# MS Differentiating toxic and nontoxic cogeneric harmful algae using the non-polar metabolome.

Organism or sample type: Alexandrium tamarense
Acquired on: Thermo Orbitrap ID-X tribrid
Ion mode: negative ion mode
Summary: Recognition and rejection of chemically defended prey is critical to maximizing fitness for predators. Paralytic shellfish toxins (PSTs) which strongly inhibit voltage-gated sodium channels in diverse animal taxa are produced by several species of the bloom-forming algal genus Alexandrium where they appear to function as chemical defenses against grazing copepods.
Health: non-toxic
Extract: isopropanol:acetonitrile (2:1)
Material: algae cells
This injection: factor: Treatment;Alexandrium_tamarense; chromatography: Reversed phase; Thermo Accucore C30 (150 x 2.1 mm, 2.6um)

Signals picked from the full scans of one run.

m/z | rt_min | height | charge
861.504 | 2.73 | 6.9e5 | 1
836.509 | 2.73 | 5.4e5 | 1
433.333 | 2.73 | 5.2e5 | 1
799.465 | 2.74 | 3.6e6 | 1
699.423 | 2.74 | 2.0e6 | 1
403.307 | 2.74 | 1.8e6 | 1
785.452 | 2.74 | 6.7e5 | 1
1741.999 | 2.74 | 5.9e5 | 1
1131.754 | 2.74 | 5.6e5 | 1
801.436 | 2.75 | 4.9e6 | 1
407.296 | 2.75 | 3.1e6 | 1
885.483 | 2.75 | 1.4e6 | 1
828.454 | 2.75 | 1.4e6 | 1
787.465 | 2.75 | 8.9e5 | 1
1173.762 | 2.76 | 9.4e5 | 1
814.472 | 2.77 | 1.2e7 | 1
811.464 | 2.78 | 3.9e8 | 1
1577.930 | 2.78 | 1.3e7 | 1
765.459 | 2.78 | 9.2e5 | 1
1531.924 | 2.78 | 5.7e5 | 1
1001.549 | 2.79 | 6.0e6 | 1
925.442 | 2.80 | 3.1e6 | 1
735.436 | 2.80 | 7.0e5 | 1
879.452 | 2.81 | 7.3e6 | 1
657.412 | 2.81 | 1.1e6 | 1
860.590 | 2.81 | 6.6e5 | 1
977.549 | 2.82 | 1.1e6 | 1
961.605 | 2.83 | 1.2e6 | 1
801.481 | 2.84 | 3.9e6 | 1
862.548 | 2.84 | 1.8e6 | 1
767.475 | 2.86 | 1.0e6 | 1
813.480 | 2.87 | 4.2e8 | 1
1003.564 | 2.87 | 7.7e7 | 1
1581.962 | 2.87 | 1.0e7 | 1
1772.047 | 2.87 | 4.2e6 | 1
803.452 | 2.87 | 3.0e6 | 1
830.469 | 2.87 | 1.2e6 | 1
927.458 | 2.90 | 3.8e6 | 1
681.412 | 2.90 | 3.4e6 | 1
580.339 | 2.90 | 5.3e5 | 1
881.467 | 2.91 | 8.3e6 | 1
1015.564 | 2.91 | 1.2e6 | 1
739.479 | 2.91 | 5.1e5 | 1
625.385 | 2.92 | 1.3e6 | 1
1071.552 | 2.92 | 6.6e5 | 1
889.536 | 2.92 | 6.3e5 | 1
637.386 | 2.92 | 5.9e5 | 1
723.484 | 2.92 | 5.1e5 | 1
761.452 | 2.93 | 1.5e6 | 1
787.468 | 2.93 | 9.0e5 | 1
979.564 | 2.94 | 2.4e6 | 1
864.563 | 2.95 | 4.7e6 | 1
413.375 | 2.95 | 4.0e6 | 1
158.975 | 2.96 | 1.1e6 | -
823.569 | 2.96 | 8.5e5 | 1
815.496 | 2.97 | 5.2e6 | 1
789.495 | 2.97 | 9.7e5 | 1
853.579 | 2.97 | 5.7e5 | 1
907.483 | 2.98 | 2.7e6 | 1
665.417 | 2.98 | 5.1e5 | 1
953.473 | 2.99 | 1.1e6 | 1
939.517 | 2.99 | 9.5e5 | -
839.495 | 3.00 | 1.2e8 | 1
1633.992 | 3.00 | 2.0e6 | 1
829.468 | 3.00 | 1.2e6 | 1
564.344 | 3.01 | 1.2e6 | 1
1631.981 | 3.01 | 7.0e5 | 1
937.514 | 3.02 | 2.3e7 | 1
837.483 | 3.02 | 2.1e7 | 1
195.811 | 3.02 | 1.1e6 | -
197.808 | 3.02 | 1.1e6 | -
1029.580 | 3.02 | 1.1e6 | 1
773.500 | 3.02 | 7.0e5 | 1
1732.013 | 3.02 | 6.7e5 | 1
199.805 | 3.02 | 5.7e5 | -
835.501 | 3.02 | 5.1e5 | 1
851.495 | 3.03 | 1.3e6 | 1
737.452 | 3.04 | 1.9e6 | 1
976.616 | 3.05 | 8.2e6 | 1
811.467 | 3.07 | 1.3e6 | 1
1005.580 | 3.07 | 6.0e5 | 1
890.579 | 3.08 | 6.6e6 | 1
837.585 | 3.08 | 1.5e6 | 1
1093.617 | 3.08 | 1.5e6 | 1
802.548 | 3.08 | 6.1e5 | 1
815.496 | 3.08 | 4.2e6 | 1
704.495 | 3.08 | 6.0e5 | 1
746.542 | 3.09 | 9.6e6 | 1
816.481 | 3.09 | 1.3e6 | 1
158.975 | 3.09 | 8.0e5 | -
383.189 | 3.09 | 6.2e5 | 1
955.489 | 3.10 | 1.7e6 | 1
1543.055 | 3.10 | 5.2e5 | 1
841.511 | 3.11 | 1.1e8 | 1
1638.025 | 3.11 | 1.6e6 | 1
790.548 | 3.11 | 6.9e5 | 1
876.584 | 3.12 | 8.2e6 | 1
909.498 | 3.12 | 6.8e6 | 1
831.483 | 3.14 | 1.8e6 | 1
866.579 | 3.15 | 4.0e6 | 1
853.510 | 3.15 | 1.5e6 | 1
593.405 | 3.15 | 5.5e5 | 1
813.483 | 3.16 | 5.1e6 | 1
939.530 | 3.16 | 8.7e5 | 1
865.511 | 3.17 | 2.2e6 | 1
649.411 | 3.17 | 1.4e6 | 1
766.547 | 3.17 | 1.0e6 | 1
763.467 | 3.18 | 4.1e7 | 1
197.808 | 3.18 | 1.5e6 | -
693.418 | 3.18 | 1.3e6 | 1
195.811 | 3.18 | 1.1e6 | -
199.805 | 3.18 | 7.4e5 | -
1535.981 | 3.19 | 5.5e5 | 1
817.511 | 3.20 | 2.6e7 | 1
885.499 | 3.20 | 6.1e5 | 1
766.483 | 3.20 | 5.5e5 | 1
1689.109 | 3.21 | 5.8e5 | 1
984.582 | 3.22 | 5.1e5 | 1
916.594 | 3.24 | 8.9e7 | 1
1788.192 | 3.24 | 2.8e6 | 1
837.516 | 3.24 | 1.7e6 | 1
931.563 | 3.24 | 7.5e5 | 1
1688.161 | 3.27 | 2.1e6 | 1
806.536 | 3.29 | 5.8e5 | 1
816.563 | 3.30 | 1.2e8 | 1
1588.129 | 3.30 | 4.6e6 | 1
867.527 | 3.30 | 2.6e6 | 1
716.532 | 3.32 | 5.2e5 | 1
884.551 | 3.34 | 7.7e5 | 1
767.495 | 3.35 | 1.9e6 | 1
853.580 | 3.35 | 5.9e5 | 1
717.471 | 3.36 | 7.5e5 | 1
843.527 | 3.36 | 6.1e5 | 1
815.499 | 3.37 | 2.9e6 | 1
842.579 | 3.38 | 5.7e5 | 1
787.500 | 3.39 | 3.3e7 | 1
918.611 | 3.39 | 1.1e6 | 1
1576.009 | 3.39 | 6.4e5 | 1
855.488 | 3.40 | 9.4e5 | 1
1183.909 | 3.40 | 8.4e5 | 1
441.406 | 3.41 | 2.0e7 | 1
837.814 | 3.41 | 3.4e6 | 1
431.378 | 3.41 | 2.1e6 | 1
827.786 | 3.41 | 9.0e5 | 1
555.383 | 3.41 | 8.1e5 | 1
158.975 | 3.42 | 1.9e6 | 1
881.548 | 3.42 | 1.4e6 | 1
614.445 | 3.43 | 2.3e6 | 1
834.595 | 3.43 | 6.7e5 | 1
664.516 | 3.43 | 5.2e5 | 1
818.579 | 3.44 | 1.5e6 | 1
813.516 | 3.44 | 1.4e6 | 1
197.808 | 3.44 | 5.7e5 | -
865.514 | 3.45 | 2.4e6 | 1
893.542 | 3.45 | 1.1e6 | 1
835.569 | 3.46 | 5.6e5 | 1
628.461 | 3.47 | 7.7e5 | 1
765.483 | 3.48 | 3.5e8 | 1
1531.974 | 3.49 | 7.0e6 | 1
768.481 | 3.49 | 6.0e6 | 1
833.470 | 3.49 | 1.2e6 | 1
1145.682 | 3.50 | 1.1e6 | 1
813.481 | 3.52 | 6.0e5 | -
819.527 | 3.53 | 1.1e6 | 1
791.498 | 3.54 | 4.2e6 | 1
874.605 | 3.54 | 7.8e5 | 1
646.490 | 3.55 | 2.9e6 | 1
830.579 | 3.55 | 2.3e6 | 1
1121.649 | 3.56 | 9.8e5 | 1
1625.101 | 3.56 | 5.2e5 | 1
869.543 | 3.56 | 8.1e5 | 1
904.615 | 3.58 | 2.6e7 | 1
774.573 | 3.59 | 1.4e7 | 1
951.235 | 3.59 | 5.7e5 | 1
805.559 | 3.60 | 6.0e5 | 1
654.477 | 3.60 | 5.1e5 | 1
818.579 | 3.61 | 1.3e6 | 1
881.519 | 3.63 | 9.4e6 | 1
769.511 | 3.64 | 1.9e7 | 1
837.498 | 3.64 | 1.2e6 | 1
796.558 | 3.65 | 1.7e7 | 1
865.580 | 3.66 | 4.1e6 | 1
864.546 | 3.66 | 8.7e5 | 1
491.342 | 3.67 | 8.6e6 | 1
983.503 | 3.67 | 3.1e6 | 1
793.559 | 3.67 | 1.4e6 | 1
537.348 | 3.67 | 9.3e5 | 1
602.446 | 3.67 | 7.8e5 | 1
917.546 | 3.67 | 7.3e5 | 1
492.341 | 3.67 | 7.1e5 | 1
849.585 | 3.68 | 1.4e6 | 1
723.465 | 3.68 | 5.9e5 | 1
919.558 | 3.68 | 5.1e5 | 1
794.579 | 3.68 | 2.4e6 | 1
703.458 | 3.69 | 3.1e6 | 1
931.523 | 3.69 | 1.8e6 | 1
747.465 | 3.70 | 4.3e6 | 1
847.569 | 3.70 | 9.3e5 | 1
628.461 | 3.70 | 6.8e5 | 1
746.469 | 3.71 | 1.1e6 | -
158.975 | 3.71 | 1.1e6 | -
817.435 | 3.71 | 8.2e5 | 1
879.595 | 3.71 | 7.7e5 | 1
693.429 | 3.71 | 6.2e5 | 1
1013.514 | 3.72 | 1.8e6 | 1
1171.664 | 3.73 | 3.4e6 | 1
642.477 | 3.73 | 8.2e5 | 1
793.511 | 3.74 | 1.7e6 | 1
819.574 | 3.74 | 1.4e6 | 1
967.508 | 3.75 | 1.5e6 | 1
744.491 | 3.75 | 6.9e5 | 1
819.527 | 3.76 | 3.5e6 | 1
699.465 | 3.77 | 9.4e5 | 1
680.511 | 3.77 | 8.7e5 | 1
959.595 | 3.78 | 1.4e6 | 1
1097.649 | 3.79 | 7.2e5 | 1
912.582 | 3.80 | 7.0e5 | 1
844.595 | 3.84 | 1.5e8 | 1
1644.193 | 3.84 | 7.7e6 | 1
719.495 | 3.84 | 5.8e5 | 1
668.493 | 3.85 | 1.7e6 | 1
834.567 | 3.85 | 7.0e5 | -
744.563 | 3.88 | 1.0e6 | 1
745.503 | 3.89 | 1.8e6 | 1
1607.172 | 3.89 | 8.7e5 | 1
807.574 | 3.91 | 1.5e7 | 1
870.610 | 3.91 | 6.8e5 | 1
1543.085 | 3.91 | 5.4e5 | 1
743.487 | 3.92 | 2.4e7 | 1
795.527 | 3.92 | 7.7e5 | 1
772.558 | 3.92 | 5.7e5 | 1
983.503 | 3.93 | 6.2e5 | 1
632.489 | 3.94 | 7.0e5 | 1
616.461 | 3.95 | 1.9e6 | 1
1560.027 | 3.95 | 1.4e6 | 1
815.532 | 3.96 | 7.0e7 | 1
1632.072 | 3.96 | 2.4e6 | 1
851.508 | 3.96 | 7.7e5 | 1
1009.611 | 3.97 | 2.5e6 | 1
642.477 | 3.98 | 1.3e6 | 1
883.519 | 3.98 | 1.1e6 | 1
796.559 | 3.99 | 2.5e6 | 1
1239.972 | 3.99 | 7.5e5 | 1
967.508 | 4.00 | 1.2e6 | 1
821.542 | 4.00 | 6.2e5 | 1
469.438 | 4.01 | 2.1e7 | 1
893.877 | 4.01 | 3.8e6 | 1
501.396 | 4.01 | 1.1e6 | 1
459.409 | 4.01 | 8.3e5 | 1
583.414 | 4.01 | 7.1e5 | 1
985.519 | 4.02 | 2.5e6 | 1
841.547 | 4.02 | 1.8e6 | 1
630.477 | 4.02 | 1.2e6 | 1
846.610 | 4.03 | 3.0e6 | 1
649.449 | 4.03 | 7.0e5 | 1
771.526 | 4.04 | 3.5e6 | 1
1025.254 | 4.04 | 5.5e5 | 1
821.590 | 4.05 | 3.3e7 | 1
798.574 | 4.05 | 5.8e5 | 1
1644.189 | 4.05 | 5.4e5 | 1
656.493 | 4.06 | 1.6e7 | 1
935.595 | 4.06 | 3.5e6 | 1
889.577 | 4.07 | 7.3e5 | 1
793.514 | 4.11 | 1.2e7 | 1
955.508 | 4.11 | 2.0e6 | 1
682.508 | 4.12 | 9.2e6 | 1
741.516 | 4.12 | 1.0e6 | 1
731.489 | 4.12 | 5.9e5 | 1
158.975 | 4.13 | 1.3e6 | -
775.496 | 4.13 | 1.1e6 | 1
821.542 | 4.14 | 5.7e5 | -
1034.525 | 4.15 | 1.9e6 | 1
822.537 | 4.16 | 1.4e7 | 1
819.530 | 4.16 | 1.4e6 | 1
646.505 | 4.16 | 1.1e6 | 1
889.549 | 4.16 | 7.2e5 | 1
890.525 | 4.16 | 6.2e5 | 1
788.524 | 4.19 | 2.6e6 | 1
932.647 | 4.20 | 6.1e5 | 1
802.605 | 4.21 | 1.3e6 | 1
469.438 | 4.21 | 1.0e6 | 1
810.574 | 4.22 | 5.1e6 | 1
745.503 | 4.23 | 2.4e6 | 1
878.561 | 4.23 | 5.9e5 | 1
620.489 | 4.25 | 1.1e6 | 1
751.496 | 4.27 | 4.6e6 | 1
707.489 | 4.27 | 2.1e6 | 1
750.500 | 4.27 | 1.2e6 | -
675.465 | 4.27 | 6.6e5 | 1
797.542 | 4.28 | 2.4e7 | 1
865.530 | 4.28 | 2.5e6 | 1
787.514 | 4.28 | 8.3e5 | -
999.534 | 4.28 | 6.2e5 | 1
649.552 | 4.29 | 5.2e5 | 1
854.564 | 4.30 | 1.2e6 | 1
688.492 | 4.31 | 1.1e6 | 1
670.508 | 4.33 | 2.2e7 | 1
714.508 | 4.34 | 2.2e6 | 1
738.496 | 4.34 | 7.9e5 | 1
646.505 | 4.36 | 7.3e5 | 1
675.568 | 4.37 | 7.8e5 | 1
801.512 | 4.38 | 9.1e6 | 1
800.516 | 4.38 | 2.3e6 | -
747.476 | 4.38 | 1.3e6 | -
871.482 | 4.38 | 1.1e6 | 1
757.505 | 4.39 | 1.4e7 | 1
1470.013 | 4.39 | 1.9e6 | 1
696.524 | 4.41 | 8.1e6 | 1
553.494 | 4.41 | 6.2e5 | 1
634.505 | 4.42 | 6.6e7 | 1
588.499 | 4.42 | 6.7e6 | 1
702.492 | 4.42 | 6.0e6 | 1
748.482 | 4.42 | 3.9e6 | 1
651.464 | 4.42 | 3.5e6 | 1
650.468 | 4.42 | 9.4e5 | 1
660.501 | 4.42 | 6.2e5 | 1
1224.013 | 4.43 | 6.8e5 | 1
847.558 | 4.45 | 5.4e6 | 1
985.519 | 4.46 | 1.5e6 | 1
873.459 | 4.48 | 3.1e6 | 1
747.518 | 4.48 | 1.9e6 | 1
773.534 | 4.49 | 4.0e7 | 1
624.476 | 4.49 | 2.5e7 | 1
1363.042 | 4.49 | 4.8e6 | 1
651.495 | 4.49 | 3.2e6 | 1
841.521 | 4.49 | 1.1e6 | 1
798.537 | 4.49 | 7.0e5 | 1
1548.076 | 4.49 | 5.2e5 | 1
158.975 | 4.52 | 1.3e6 | -
647.444 | 4.52 | 7.2e5 | 1
873.574 | 4.52 | 6.7e5 | 1
739.516 | 4.53 | 1.1e6 | 1
872.626 | 4.55 | 1.1e7 | 1
657.473 | 4.55 | 2.0e6 | 1
747.526 | 4.55 | 1.4e6 | 1
700.484 | 4.55 | 1.3e6 | -
940.614 | 4.55 | 6.9e5 | 1
875.553 | 4.55 | 5.2e5 | 1
701.480 | 4.56 | 5.0e6 | 1
772.595 | 4.56 | 3.8e6 | 1
1099.273 | 4.56 | 7.0e5 | 1
675.465 | 4.57 | 6.9e5 | 1
773.542 | 4.60 | 1.6e7 | 1
841.530 | 4.60 | 1.7e6 | 1
622.505 | 4.60 | 1.4e6 | 1
763.514 | 4.61 | 7.5e5 | 1
1110.645 | 4.63 | 2.3e6 | 1
824.553 | 4.65 | 5.9e5 | 1
603.518 | 4.67 | 1.1e6 | -
1052.639 | 4.70 | 7.9e6 | 1
1252.045 | 4.71 | 2.1e6 | 1
1214.025 | 4.71 | 5.1e5 | 1
648.520 | 4.72 | 6.0e7 | 1
602.515 | 4.72 | 5.4e6 | 1
638.492 | 4.73 | 7.4e6 | 1
762.498 | 4.73 | 6.4e6 | 1
716.508 | 4.73 | 5.3e6 | 1
665.511 | 4.73 | 1.7e6 | 1
601.449 | 4.73 | 1.7e6 | 1
674.517 | 4.73 | 5.7e5 | 1
951.513 | 4.73 | 5.6e5 | 1
761.534 | 4.76 | 8.7e5 | 1
949.940 | 4.77 | 4.5e6 | 1
611.446 | 4.77 | 1.2e6 | 1
497.470 | 4.78 | 2.3e7 | 1
799.558 | 4.78 | 3.7e6 | 1
487.441 | 4.78 | 1.1e6 | 1
787.549 | 4.79 | 6.4e6 | 1
677.480 | 4.79 | 1.4e6 | 1
753.512 | 4.79 | 8.9e5 | 1
835.538 | 4.79 | 8.2e5 | 1
1007.612 | 4.79 | 6.9e5 | 1
830.592 | 4.80 | 5.7e5 | 1
636.521 | 4.82 | 6.3e5 | 1
523.485 | 4.83 | 3.3e6 | 1
791.652 | 4.85 | 5.1e5 | 1
158.975 | 4.94 | 3.8e6 | 1
776.545 | 4.95 | 1.5e6 | 1
624.520 | 4.95 | 1.0e6 | 1
810.276 | 4.95 | 6.5e5 | 1
653.480 | 4.96 | 1.4e6 | 1
614.492 | 4.96 | 5.2e5 | 1
802.560 | 4.99 | 1.6e7 | 1
870.548 | 5.00 | 1.1e6 | 1
787.550 | 5.00 | 7.6e5 | 1
523.486 | 5.01 | 7.0e5 | 1
703.496 | 5.08 | 6.2e5 | 1
677.584 | 5.10 | 6.0e5 | 1
703.599 | 5.13 | 1.1e6 | 1
649.454 | 5.13 | 8.3e5 | 1
981.524 | 5.15 | 5.6e5 | 1
1012.710 | 5.18 | 1.5e6 | 1
1227.670 | 5.20 | 6.6e5 | 1
785.566 | 5.22 | 6.0e5 | 1
717.579 | 5.23 | 9.9e6 | 1
584.525 | 5.23 | 9.1e5 | 1
581.526 | 5.24 | 5.2e6 | 1
678.500 | 5.24 | 9.2e5 | -
1066.655 | 5.24 | 6.2e5 | 1
950.673 | 5.25 | 6.6e6 | 1
